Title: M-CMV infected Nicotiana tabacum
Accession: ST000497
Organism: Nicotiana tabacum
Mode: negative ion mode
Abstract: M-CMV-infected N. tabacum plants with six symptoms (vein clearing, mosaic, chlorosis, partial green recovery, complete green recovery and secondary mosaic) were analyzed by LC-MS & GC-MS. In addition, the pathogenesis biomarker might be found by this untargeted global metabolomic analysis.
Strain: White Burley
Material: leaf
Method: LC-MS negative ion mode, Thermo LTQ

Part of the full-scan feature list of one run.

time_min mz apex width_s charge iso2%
5.51 268.4 2.9e3 3 - -
5.51 637.5 2.7e3 9 - -
5.51 966.3 2.2e3 8 - -
5.51 755.6 1.8e3 2 - -
5.51 798.7 1.7e3 7 - -
5.51 961.6 1.6e3 3 - -
5.51 998.4 1.6e3 9 - -
5.51 607.6 1.3e3 4 - -
5.51 315.4 1.2e3 6 - -
5.51 211.1 1.1e3 2 - -
5.51 679.8 1.0e3 5 - -
5.52 889.3 3.0e3 6 - -
5.52 970.3 1.9e3 3 - -
5.52 609.3 1.6e3 4 - -
5.52 312.4 1.4e3 6 - -
5.52 627.5 1.3e3 5 - -
5.52 881.8 8.7e2 6 - -
5.53 902.7 5.0e3 2 - -
5.53 395.5 4.5e3 6 - -
5.53 523.6 2.9e3 2 - -
5.53 787.8 2.4e3 3 - -
5.53 794.7 2.4e3 2 - -
5.53 420.5 2.3e3 12 - -
5.53 770.8 1.9e3 2 - -
5.53 632.6 1.6e3 3 - -
5.53 865.7 1.6e3 11 - -
5.53 438.6 1.4e3 8 - -
5.53 986.6 1.2e3 6 - -
5.53 589.5 9.9e2 7 - -
5.53 857.7 5.1e3 5 - -
5.53 693.5 3.8e3 2 - -
5.53 513.3 3.5e3 5 - -
5.53 688.9 2.4e3 8 - -
5.53 687.6 2.3e3 2 - -
5.53 863.8 2.2e3 4 - -
5.53 907.7 2.0e3 8 - -
5.53 643.3 1.9e3 6 - -
5.53 637.0 1.9e3 2 - -
5.53 672.7 1.9e3 3 - -
5.53 182.2 1.9e3 5 - -
